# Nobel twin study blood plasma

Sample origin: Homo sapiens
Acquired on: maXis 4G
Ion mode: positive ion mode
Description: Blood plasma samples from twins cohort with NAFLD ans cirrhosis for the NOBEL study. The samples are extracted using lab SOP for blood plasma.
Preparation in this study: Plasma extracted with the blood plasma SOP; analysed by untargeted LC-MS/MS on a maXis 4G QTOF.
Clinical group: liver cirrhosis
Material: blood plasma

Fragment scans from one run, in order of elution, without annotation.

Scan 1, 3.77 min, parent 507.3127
	201.121, 5
	253.149, 5
	286.982, 5
	398.106, 5
	460.003, 5
	486.250, 5
	505.133, 5
	505.234, 6
	505.301, 9
	507.318, 100

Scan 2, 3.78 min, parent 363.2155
	121.063, 15
	131.087, 6
	148.092, 7
	161.091, 8
	163.108, 8
	197.134, 6
	241.159, 11
	361.150, 9
	361.202, 100
	363.220, 77

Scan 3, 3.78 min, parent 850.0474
	181.080, 8
	199.125, 8
	232.929, 8
	632.613, 8
	637.231, 9
	638.307, 9
	742.815, 8
	807.997, 100
	809.022, 20
	811.205, 9

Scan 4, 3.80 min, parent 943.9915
	224.109, 12
	347.004, 11
	391.019, 9
	497.074, 9
	506.595, 13
	727.202, 12
	740.162, 10
	927.708, 9
	940.080, 11
	943.993, 100

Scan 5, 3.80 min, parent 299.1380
	153.089, 12
	203.974, 9
	225.100, 11
	226.074, 10
	226.108, 9
	229.077, 13
	239.120, 13
	241.099, 18
	255.111, 22
	299.135, 100

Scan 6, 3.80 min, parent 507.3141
	250.982, 7
	252.910, 9
	273.052, 8
	339.924, 8
	425.099, 7
	427.253, 8
	484.145, 7
	487.136, 8
	505.288, 12
	507.313, 100

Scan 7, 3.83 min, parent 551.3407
	124.072, 4
	133.972, 5
	156.075, 4
	246.918, 4
	309.823, 4
	452.281, 8
	498.491, 5
	510.121, 5
	526.995, 16
	551.339, 100

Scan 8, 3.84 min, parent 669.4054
	233.094, 9
	375.997, 9
	405.160, 10
	476.155, 12
	492.295, 9
	567.211, 10
	582.248, 18
	613.145, 9
	632.317, 10
	669.406, 100

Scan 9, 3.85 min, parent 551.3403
	184.072, 7
	207.109, 9
	310.941, 6
	452.275, 16
	453.284, 10
	507.498, 9
	526.986, 16
	527.490, 7
	549.320, 10
	551.339, 100

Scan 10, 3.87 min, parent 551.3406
	95.011, 6
	115.958, 7
	175.147, 5
	207.116, 6
	213.164, 6
	390.063, 6
	443.298, 7
	507.495, 6
	526.995, 12
	551.344, 100

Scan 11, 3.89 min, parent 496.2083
	195.082, 22
	228.091, 25
	243.110, 61
	255.113, 21
	285.123, 42
	301.119, 50
	302.128, 24
	303.133, 100
	304.135, 14
	496.203, 27

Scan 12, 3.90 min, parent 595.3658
	125.000, 8
	184.074, 14
	255.113, 7
	257.133, 7
	286.796, 7
	299.138, 12
	301.118, 10
	543.742, 7
	593.268, 8
	595.370, 100

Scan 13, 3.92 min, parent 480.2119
	152.069, 24
	194.079, 21
	195.085, 19
	255.125, 15
	287.140, 46
	288.139, 21
	299.136, 61
	319.161, 17
	452.195, 18
	480.214, 100

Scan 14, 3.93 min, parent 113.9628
	99.017, 12
	99.666, 9
	113.964, 100

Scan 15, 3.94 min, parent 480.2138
	194.080, 53
	267.056, 21
	271.140, 18
	287.140, 100
	299.143, 77
	300.138, 21
	337.247, 17
	427.147, 23
	478.275, 23
	480.214, 67

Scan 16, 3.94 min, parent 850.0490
	243.935, 5
	246.920, 8
	399.971, 5
	407.209, 7
	583.973, 6
	651.115, 7
	686.576, 5
	808.004, 100
	809.006, 11
	850.059, 11

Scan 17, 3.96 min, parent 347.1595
	174.093, 8
	188.107, 8
	191.080, 41
	212.093, 8
	215.115, 17
	216.102, 25
	232.117, 7
	233.126, 12
	329.150, 26
	347.162, 100

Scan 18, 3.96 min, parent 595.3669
	104.108, 7
	133.104, 5
	161.096, 4
	184.071, 21
	394.981, 4
	576.329, 4
	579.344, 5
	592.443, 4
	593.360, 6
	595.367, 100

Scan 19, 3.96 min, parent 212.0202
	96.044, 10
	128.985, 9
	136.023, 19
	147.109, 9
	165.120, 8
	165.976, 14
	167.994, 51
	194.005, 26
	200.089, 11
	212.022, 100

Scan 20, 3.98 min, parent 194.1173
	83.085, 100
	108.050, 84
	135.116, 86
	137.014, 82
	141.072, 94
	143.072, 84
	149.131, 78
	155.007, 73
	162.060, 73
	187.151, 71

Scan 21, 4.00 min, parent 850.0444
	105.105, 12
	247.925, 15
	271.092, 12
	336.862, 13
	412.930, 13
	564.989, 14
	808.000, 100
	808.105, 12
	809.003, 41
	850.055, 33

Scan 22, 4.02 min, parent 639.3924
	164.983, 3
	184.075, 4
	235.130, 4
	283.026, 4
	548.216, 4
	558.540, 3
	573.134, 4
	600.250, 3
	618.406, 3
	639.394, 100

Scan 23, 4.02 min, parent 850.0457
	186.125, 10
	245.941, 10
	359.950, 9
	393.182, 10
	451.951, 9
	483.388, 9
	774.929, 9
	808.000, 100
	808.980, 8
	850.035, 18

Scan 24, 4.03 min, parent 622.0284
	159.949, 3
	210.917, 4
	226.912, 3
	227.926, 3
	274.928, 4
	289.939, 3
	325.116, 4
	477.975, 3
	540.008, 13
	622.031, 100

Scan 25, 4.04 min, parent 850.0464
	187.032, 11
	232.927, 11
	257.187, 11
	458.976, 10
	480.948, 12
	675.985, 13
	808.001, 100
	809.027, 14
	840.262, 13
	848.453, 11

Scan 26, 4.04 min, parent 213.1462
	84.959, 15
	97.099, 7
	109.100, 7
	118.993, 7
	125.987, 31
	137.020, 11
	143.995, 14
	170.958, 8
	170.981, 9
	213.145, 100

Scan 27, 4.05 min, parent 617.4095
	184.072, 100
	191.128, 41
	212.913, 53
	227.929, 44
	267.941, 59
	393.974, 37
	413.968, 40
	480.215, 70
	539.998, 44
	558.023, 48

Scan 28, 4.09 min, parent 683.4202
	185.111, 3
	247.931, 4
	269.139, 3
	299.139, 12
	389.678, 4
	429.167, 13
	430.167, 4
	558.251, 4
	680.458, 4
	683.419, 100

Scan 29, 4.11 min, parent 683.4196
	226.989, 4
	269.127, 4
	315.089, 5
	371.040, 4
	394.113, 4
	399.192, 4
	429.171, 5
	462.168, 4
	681.406, 9
	683.419, 100

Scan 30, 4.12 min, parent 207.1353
	80.948, 20
	133.070, 16
	133.098, 15
	149.006, 18
	165.104, 18
	189.019, 17
	191.073, 18
	192.007, 17
	195.110, 16
	207.133, 100

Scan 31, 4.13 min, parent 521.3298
	117.071, 6
	150.959, 6
	155.068, 6
	312.886, 7
	364.076, 7
	410.022, 6
	498.491, 26
	499.223, 6
	507.494, 18
	521.333, 100

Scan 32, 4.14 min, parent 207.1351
	84.958, 6
	119.086, 7
	125.986, 7
	141.023, 6
	143.993, 9
	146.056, 6
	146.994, 6
	164.117, 12
	184.990, 6
	207.136, 100

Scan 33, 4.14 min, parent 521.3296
	83.022, 9
	89.061, 8
	225.048, 9
	387.257, 7
	442.489, 7
	478.306, 7
	488.191, 7
	498.492, 11
	507.502, 10
	521.329, 100

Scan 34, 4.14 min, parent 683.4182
	79.055, 8
	254.129, 8
	299.149, 7
	300.154, 10
	429.167, 15
	441.095, 8
	621.204, 8
	680.251, 9
	681.410, 12
	683.420, 100

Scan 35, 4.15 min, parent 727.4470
	110.073, 13
	181.090, 8
	299.162, 6
	356.160, 6
	361.076, 6
	423.089, 6
	519.130, 6
	528.975, 6
	681.967, 7
	727.446, 100

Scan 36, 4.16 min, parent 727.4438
	188.087, 4
	306.025, 5
	312.997, 4
	330.918, 5
	379.040, 4
	408.267, 7
	452.242, 4
	520.164, 4
	586.168, 5
	727.447, 100

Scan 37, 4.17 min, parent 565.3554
	96.079, 7
	132.109, 8
	209.079, 7
	213.092, 8
	420.659, 9
	467.856, 8
	473.129, 7
	522.017, 8
	527.001, 8
	565.358, 100

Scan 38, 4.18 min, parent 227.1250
	83.046, 20
	105.068, 19
	123.114, 17
	130.998, 16
	148.078, 19
	157.993, 16
	170.097, 16
	185.107, 19
	210.991, 19
	227.125, 100

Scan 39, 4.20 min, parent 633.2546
	188.068, 22
	267.118, 36
	270.110, 47
	271.106, 25
	299.135, 26
	301.097, 24
	345.146, 100
	346.142, 40
	616.230, 19
	621.777, 18

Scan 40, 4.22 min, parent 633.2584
	213.102, 33
	243.113, 28
	254.104, 31
	270.113, 28
	289.119, 35
	345.142, 100
	346.150, 41
	347.116, 29
	602.254, 28
	633.258, 71

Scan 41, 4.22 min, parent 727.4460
	164.911, 12
	175.076, 14
	289.044, 10
	341.112, 10
	474.373, 11
	485.669, 12
	708.137, 12
	725.432, 11
	725.472, 13
	727.449, 100

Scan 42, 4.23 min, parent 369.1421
	135.042, 5
	175.041, 7
	225.044, 5
	258.067, 5
	280.135, 5
	337.116, 81
	338.119, 6
	343.772, 5
	367.207, 5
	369.143, 100

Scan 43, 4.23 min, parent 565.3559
	152.995, 6
	158.020, 6
	184.073, 9
	250.862, 6
	251.037, 6
	308.126, 7
	348.103, 6
	385.104, 7
	395.236, 6
	565.354, 100

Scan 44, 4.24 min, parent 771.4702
	129.103, 7
	337.123, 8
	371.100, 8
	373.060, 7
	426.086, 7
	505.817, 7
	768.544, 7
	768.770, 11
	769.458, 17
	771.475, 100

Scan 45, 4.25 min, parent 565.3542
	88.020, 5
	97.064, 5
	100.989, 6
	184.072, 6
	224.029, 5
	233.960, 5
	244.041, 5
	525.967, 5
	563.345, 25
	565.357, 100

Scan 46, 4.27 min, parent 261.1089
	80.947, 9
	123.042, 8
	132.985, 8
	145.055, 11
	161.019, 7
	166.978, 9
	208.179, 11
	223.028, 7
	252.122, 14
	261.109, 100

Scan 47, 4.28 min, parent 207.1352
	94.928, 17
	102.968, 10
	124.024, 14
	125.995, 29
	149.057, 13
	150.134, 14
	156.991, 19
	183.011, 7
	190.075, 12
	207.135, 100

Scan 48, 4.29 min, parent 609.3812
	96.082, 4
	151.073, 4
	180.100, 12
	204.089, 6
	289.960, 4
	303.181, 8
	346.996, 4
	457.025, 4
	501.118, 4
	609.382, 100

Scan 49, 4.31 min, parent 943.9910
	123.041, 12
	201.034, 13
	239.988, 13
	506.742, 11
	589.202, 14
	598.911, 19
	729.498, 11
	733.234, 11
	816.823, 12
	943.989, 100

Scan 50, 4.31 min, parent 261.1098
	98.962, 9
	100.946, 9
	144.960, 10
	176.937, 10
	176.986, 18
	194.993, 13
	213.965, 12
	217.984, 9
	220.939, 9
	261.108, 100

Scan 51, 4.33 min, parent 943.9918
	227.059, 15
	374.139, 14
	377.161, 17
	404.128, 13
	560.258, 23
	781.143, 16
	902.828, 13
	909.785, 12
	940.930, 17
	943.998, 100

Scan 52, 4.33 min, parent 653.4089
	323.055, 4
	375.169, 3
	403.164, 4
	432.106, 4
	508.980, 4
	554.242, 6
	559.589, 5
	563.105, 5
	650.908, 4
	653.407, 100

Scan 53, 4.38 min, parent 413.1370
	142.938, 100
	195.117, 5
	197.136, 7
	209.111, 7
	254.200, 5
	271.206, 6
	272.212, 5
	337.254, 6
	411.198, 8
	413.134, 17

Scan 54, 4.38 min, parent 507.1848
	136.923, 35
	319.245, 35
	329.181, 56
	345.172, 50
	434.179, 36
	443.145, 62
	444.142, 35
	487.269, 35
	490.337, 40
	505.200, 100

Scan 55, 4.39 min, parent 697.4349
	121.100, 5
	163.149, 5
	177.160, 8
	192.062, 5
	269.133, 6
	409.351, 8
	513.586, 5
	548.954, 5
	582.798, 5
	697.432, 100

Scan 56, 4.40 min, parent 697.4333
	105.068, 3
	257.128, 4
	331.013, 4
	334.853, 3
	355.107, 3
	402.024, 3
	507.312, 3
	520.254, 3
	565.224, 4
	697.437, 100

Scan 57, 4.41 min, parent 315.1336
	85.027, 100
	182.099, 12
	227.121, 34
	253.137, 12
	255.115, 14
	269.133, 23
	287.136, 21
	288.145, 17
	297.129, 18
	315.135, 90

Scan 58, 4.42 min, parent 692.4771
	137.053, 31
	146.090, 30
	147.108, 45
	205.145, 30
	210.133, 32
	293.189, 30
	527.181, 36
	637.152, 31
	655.114, 30
	692.476, 100

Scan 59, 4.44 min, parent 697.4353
	121.101, 4
	173.050, 3
	215.140, 4
	371.057, 5
	449.295, 4
	471.965, 4
	489.303, 4
	551.911, 4
	695.411, 5
	697.432, 100

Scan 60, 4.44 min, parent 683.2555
	190.086, 35
	199.092, 29
	255.120, 30
	299.107, 29
	315.096, 61
	317.110, 46
	333.149, 81
	341.116, 33
	462.168, 37
	529.207, 100
